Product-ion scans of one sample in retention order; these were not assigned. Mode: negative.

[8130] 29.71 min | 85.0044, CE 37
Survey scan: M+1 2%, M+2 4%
mz;rel_int
57.993;0.059
71.028;0.067
74.702;0.011
76.325;0.011
77.372;0.011
85.004;1.000

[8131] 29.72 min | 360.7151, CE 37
mz;rel_int
126.905;1.000
312.914;0.067
351.399;0.069
360.715;0.877

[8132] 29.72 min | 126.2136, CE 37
mz;rel_int
55.871;0.433
67.453;0.477
82.775;0.502
90.175;0.511
126.217;1.000

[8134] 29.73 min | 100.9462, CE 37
mz;rel_int
84.951;0.041
100.946;1.000

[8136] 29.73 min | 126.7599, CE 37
mz;rel_int
126.905;1.000
127.048;0.006

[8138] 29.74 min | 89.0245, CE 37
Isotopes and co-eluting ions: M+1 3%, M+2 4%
mz;rel_int
50.071;0.035
51.123;0.029
53.667;0.040
56.328;0.031
59.953;0.032
64.240;0.032
79.539;0.036
80.590;0.040
81.638;0.040
89.025;1.000

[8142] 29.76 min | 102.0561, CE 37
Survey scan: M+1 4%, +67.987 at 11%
mz;rel_int
51.929;0.168
56.520;0.151
59.686;0.178
72.761;0.221
77.343;0.175
102.056;1.000

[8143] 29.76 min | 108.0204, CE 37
mz;rel_int
55.270;0.249
61.646;0.233
64.727;0.281
65.354;0.241
71.642;0.559
71.645;0.298
79.314;0.261
88.499;0.239
90.010;1.000
108.020;0.343

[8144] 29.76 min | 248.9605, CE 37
mz;rel_int
98.949;1.000
112.986;0.058
126.905;0.125

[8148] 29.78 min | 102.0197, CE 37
mz;rel_int
51.121;0.838
65.333;1.000

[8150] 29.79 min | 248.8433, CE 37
mz;rel_int
98.949;1.000
112.986;0.072
126.905;0.101
248.843;0.164

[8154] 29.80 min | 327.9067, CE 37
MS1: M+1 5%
mz;rel_int
83.116;0.013
85.199;0.015
104.568;0.014
126.905;1.000
168.595;0.013

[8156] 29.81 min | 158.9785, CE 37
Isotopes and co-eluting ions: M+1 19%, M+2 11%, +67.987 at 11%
mz;rel_int
55.006;0.053
102.989;0.533
130.984;1.000
145.852;0.054

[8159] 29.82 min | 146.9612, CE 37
mz;rel_int
54.899;0.180
56.416;0.196
71.249;1.000
71.253;0.302
71.594;0.167
76.206;0.164
76.597;0.161
77.224;0.165
118.966;0.209

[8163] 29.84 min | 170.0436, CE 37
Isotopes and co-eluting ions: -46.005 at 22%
mz;rel_int
66.035;0.070
102.056;1.000
132.958;0.080

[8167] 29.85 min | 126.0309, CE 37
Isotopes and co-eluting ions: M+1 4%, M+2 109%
mz;rel_int
64.281;0.191
72.358;0.368
104.767;0.175
122.113;0.221
126.031;1.000

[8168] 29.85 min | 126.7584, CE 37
mz;rel_int
126.905;1.000

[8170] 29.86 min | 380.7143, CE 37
mz;rel_int
126.905;1.000
380.714;0.102

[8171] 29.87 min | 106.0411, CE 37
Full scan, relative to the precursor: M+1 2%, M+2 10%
mz;rel_int
64.483;0.053
64.605;0.045
65.014;0.128
66.815;0.047
72.355;0.074
106.041;1.000

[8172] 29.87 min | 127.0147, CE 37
mz;rel_int
126.905;1.000
127.051;0.006

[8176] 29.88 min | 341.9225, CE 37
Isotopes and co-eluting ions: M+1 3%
mz;rel_int
56.056;0.039
121.124;0.042
126.905;1.000
159.144;0.038
227.074;0.039

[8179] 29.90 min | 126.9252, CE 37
mz;rel_int
126.905;1.000
127.049;0.006

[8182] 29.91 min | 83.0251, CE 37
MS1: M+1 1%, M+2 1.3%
mz;rel_int
52.796;0.034
60.809;0.042
65.883;0.038
72.509;0.065
83.025;1.000

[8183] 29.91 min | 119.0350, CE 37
mz;rel_int
72.993;0.342
73.033;0.177
75.009;0.278
76.884;0.179
119.036;1.000

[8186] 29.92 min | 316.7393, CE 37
mz;rel_int
72.407;0.014
112.986;0.034
126.905;0.235
316.740;1.000

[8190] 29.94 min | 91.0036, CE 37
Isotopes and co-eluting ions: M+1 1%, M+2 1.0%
mz;rel_int
56.671;0.174
63.491;0.158
71.283;1.000

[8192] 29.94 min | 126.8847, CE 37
mz;rel_int
126.905;1.000

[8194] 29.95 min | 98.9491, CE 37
mz;rel_int
82.954;0.045
98.949;1.000

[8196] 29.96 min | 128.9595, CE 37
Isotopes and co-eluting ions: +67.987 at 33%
mz;rel_int
55.714;0.908
61.312;0.938
62.148;0.833
66.915;1.000

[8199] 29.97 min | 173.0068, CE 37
mz;rel_int
50.698;0.035
54.514;0.040
59.741;0.039
71.446;0.041
72.344;0.063
73.219;0.047
75.009;1.000
82.192;0.048
99.204;0.038
154.948;0.301

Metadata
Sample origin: Mus musculus
Instrument: Thermo Q Exactive Plus Orbitrap
Study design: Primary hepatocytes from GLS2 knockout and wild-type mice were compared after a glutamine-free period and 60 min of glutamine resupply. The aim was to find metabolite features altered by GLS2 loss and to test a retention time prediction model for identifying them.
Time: 60 min after glutamine
Treatment: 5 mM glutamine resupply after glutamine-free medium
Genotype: GLS2 knockout
Material: primary hepatocytes
Sample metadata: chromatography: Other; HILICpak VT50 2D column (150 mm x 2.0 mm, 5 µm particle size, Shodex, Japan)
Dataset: GLS2KO vs WT mouse hepatocytes
